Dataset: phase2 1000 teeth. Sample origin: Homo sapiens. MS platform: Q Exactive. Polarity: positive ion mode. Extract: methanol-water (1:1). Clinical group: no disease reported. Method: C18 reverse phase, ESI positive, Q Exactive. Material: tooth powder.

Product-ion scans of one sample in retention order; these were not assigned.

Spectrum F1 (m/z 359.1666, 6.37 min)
359.1646 : 100;
357.1510 : 8;
295.8860 : 5;
192.9949 : 6;
165.0000 : 6;
122.0096 : 4;
109.1012 : 6;
93.0702 : 7

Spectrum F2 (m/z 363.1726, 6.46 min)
363.1734 : 100;
356.0698 : 2;
298.9563 : 1;
278.1208 : 6;
236.0733 : 2;
180.0474 : 2;
158.9641 : 7;
149.0233 : 2;
145.0226 : 6;
137.9814 : 1;
121.1018 : 1;
113.1171 : 2;
107.0857 : 2;
106.0732 : 30;
105.0699 : 53;
91.9124 : 2;
90.9765 : 15;
80.9478 : 3

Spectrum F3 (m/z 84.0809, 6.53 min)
84.0809 : 80;
84.0559 : 29;
84.0446 : 100

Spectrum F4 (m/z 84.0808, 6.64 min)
84.0809 : 100;
84.0558 : 31;
84.0445 : 83

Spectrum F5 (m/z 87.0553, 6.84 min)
87.0554 : 100;
80.1765 : 2

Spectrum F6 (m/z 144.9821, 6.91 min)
144.9822 : 8;
121.9661 : 100;
103.9556 : 15;
100.1121 : 11

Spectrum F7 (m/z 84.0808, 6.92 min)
84.0809 : 100;
79.1014 : 3

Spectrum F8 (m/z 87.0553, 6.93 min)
87.0554 : 100;
81.1885 : 2

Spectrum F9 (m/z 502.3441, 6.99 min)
457.2865 : 48;
401.2239 : 100;
345.1615 : 24;
289.0982 : 7

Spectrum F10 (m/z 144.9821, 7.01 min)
144.9821 : 7;
121.9661 : 100;
103.9555 : 15;
100.1120 : 11

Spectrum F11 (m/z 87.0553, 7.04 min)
87.0553 : 100;
75.1389 : 2

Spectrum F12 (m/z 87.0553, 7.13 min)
87.0918 : 15;
87.0633 : 22;
87.0554 : 100

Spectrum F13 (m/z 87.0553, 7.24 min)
87.1001 : 3;
87.0918 : 13;
87.0553 : 100

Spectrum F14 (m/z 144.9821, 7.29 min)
144.9822 : 8;
121.9661 : 100;
103.9556 : 15;
100.1121 : 10

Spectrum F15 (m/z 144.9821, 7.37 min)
144.9821 : 8;
121.9661 : 100;
103.9555 : 14;
100.1120 : 12

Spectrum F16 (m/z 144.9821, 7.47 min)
144.9821 : 9;
121.9662 : 100;
103.9556 : 13;
100.1121 : 14

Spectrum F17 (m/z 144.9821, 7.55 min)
144.9822 : 9;
121.9662 : 100;
103.9556 : 15;
100.1121 : 13

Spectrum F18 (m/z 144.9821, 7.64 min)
144.9823 : 8;
121.9661 : 100;
103.9555 : 16;
100.1121 : 11

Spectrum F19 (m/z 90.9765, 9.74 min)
89.0019 : 27;
88.0043 : 100;
84.9459 : 10

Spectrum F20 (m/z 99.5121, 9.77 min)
97.0096 : 57;
88.0043 : 100;
82.0653 : 7;
82.0290 : 5;
81.0450 : 3

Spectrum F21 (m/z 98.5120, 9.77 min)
96.0093 : 10;
90.9477 : 26;
87.0041 : 100;
81.0450 : 7;
77.9990 : 3

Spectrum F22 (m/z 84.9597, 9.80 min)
85.0761 : 37;
85.0472 : 11;
85.0397 : 34;
85.0285 : 7;
84.9598 : 100;
84.9113 : 2

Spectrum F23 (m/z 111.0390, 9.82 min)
99.0137 : 5;
97.0096 : 47;
94.0287 : 4;
90.9476 : 4;
88.0042 : 100;
87.0042 : 40;
83.0606 : 2;
79.0181 : 10;
78.9985 : 2;
77.9990 : 3

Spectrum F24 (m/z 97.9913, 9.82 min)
96.0093 : 8;
90.9477 : 31;
87.0042 : 100;
86.0065 : 5;
77.9990 : 10

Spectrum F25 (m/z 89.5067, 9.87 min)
87.0042 : 100;
77.9989 : 10

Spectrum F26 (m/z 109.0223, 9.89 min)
95.0117 : 9;
88.9526 : 4;
86.0065 : 100;
77.0014 : 9

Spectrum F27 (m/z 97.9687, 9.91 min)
96.0093 : 8;
90.9477 : 36;
87.0042 : 100;
86.0066 : 11;
77.9990 : 10
